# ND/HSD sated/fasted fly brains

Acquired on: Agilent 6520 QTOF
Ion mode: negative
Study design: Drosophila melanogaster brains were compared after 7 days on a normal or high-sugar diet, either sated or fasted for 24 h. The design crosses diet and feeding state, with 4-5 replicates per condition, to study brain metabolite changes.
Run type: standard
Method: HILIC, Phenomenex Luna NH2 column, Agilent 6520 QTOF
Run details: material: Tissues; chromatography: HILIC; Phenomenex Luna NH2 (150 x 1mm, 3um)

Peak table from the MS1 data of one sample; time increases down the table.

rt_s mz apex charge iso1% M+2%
1162 134.974 8.4e2 - - -
1162 340.926 8.4e2 - - -
1162 371.867 7.5e2 - - -
1163 522.884 1.1e3 - - -
1163 443.909 7.9e2 - - -
1163 88.989 7.8e2 - - -
1163 455.838 7.3e2 - - -
1164 318.889 1.2e3 - - -
1164 364.891 1.0e3 - - -
1164 380.904 8.5e2 - - -
1164 192.958 6.5e2 - - -
1164 276.927 5.7e2 - - -
1165 150.937 1.4e3 - - -
1165 171.066 1.0e3 - - -
1165 338.967 7.8e2 - - -
1165 418.904 7.8e2 - - -
1165 155.060 7.0e2 - - -
1165 501.836 7.0e2 - - -
1165 186.982 6.6e2 - - -
1165 306.074 5.4e2 - - -
1166 259.924 1.2e3 - - -
1166 270.882 1.1e3 - - -
1166 490.802 1.0e3 1 41 -
1166 141.018 7.0e2 - - -
1166 446.901 6.3e2 - - -
1166 374.854 6.1e2 - - -
1166 596.794 5.6e2 - - -
1167 255.234 1.2e3 - - -
1167 594.773 1.1e3 1 47 -
1167 289.033 1.0e3 - - -
1167 415.873 9.9e2 - - -
1167 656.784 8.9e2 - - -
1167 416.270 6.3e2 - - -
1167 384.966 5.6e2 - - -
1167 208.071 5.4e2 - - -
1168 552.814 1.1e3 - - -
1168 500.840 1.1e3 - - -
1168 176.046 1.0e3 - - -
1168 173.077 8.9e2 - - -
1168 137.937 8.7e2 - - -
1168 326.961 7.5e2 - - -
1168 233.044 6.0e2 - - -
1168 516.801 5.5e2 - - -
1169 192.904 1.4e3 - - -
1169 272.883 1.1e3 - - -
1169 533.812 1.1e3 - - -
1169 457.830 1.0e3 - - -
1169 612.788 9.4e2 - - -
1169 358.881 9.2e2 - - -
1169 196.907 7.5e2 - - -
1169 1034.993 5.8e2 - - -
1170 430.836 1.4e3 - - -
1170 528.054 9.8e2 - - -
1170 455.833 9.1e2 - - -
1170 415.876 7.4e2 - - -
1170 353.859 7.4e2 - - -
1170 114.931 6.9e2 - - -
1171 392.077 9.3e2 - - -
1171 1041.034 9.1e2 - - -
1171 259.017 7.8e2 - - -
1171 477.838 7.3e2 - - -
1171 416.874 6.4e2 - - -
1171 455.096 5.8e2 - - -
1173 654.971 9.9e2 - - -
1173 597.994 9.1e2 - - -
1173 416.958 5.3e2 - - -
1174 576.995 1.3e3 - - -
1174 516.028 1.2e3 - - -
1174 406.025 1.1e3 - - -
1174 561.976 8.7e2 - - -
1174 750.962 6.4e2 - - -
1175 657.963 1.2e3 1 30 -
1175 580.983 8.9e2 1 52 -
1175 399.033 8.5e2 - - -
1175 359.073 6.9e2 - - -
1175 690.992 6.7e2 - - -
1175 254.909 5.7e2 - - -
1176 363.079 8.7e2 - - -
1176 272.882 8.7e2 - - -
1176 438.051 8.0e2 - - -
1176 494.940 6.6e2 - - -
1178 152.930 9.1e2 - - -
1179 984.001 7.3e2 - - -
1183 143.108 1.0e3 - - -
1184 364.979 6.6e2 - - -
1185 360.966 8.9e2 - - -
1185 188.003 6.8e2 - - -
1185 208.071 6.3e2 - - -
1185 294.884 5.7e2 - - -
1186 1030.019 7.1e2 - - -
1186 176.979 6.3e2 - - -
1187 260.917 5.6e2 - - -
1188 143.012 1.4e3 - - -
1188 369.002 1.4e3 - - -
1188 364.983 8.6e2 - - -
1189 166.140 7.3e2 - - -
1190 272.877 8.7e2 - - -
1190 1086.019 6.0e2 - - -
1191 122.134 8.0e2 - - -
1192 77.121 6.7e2 - - -
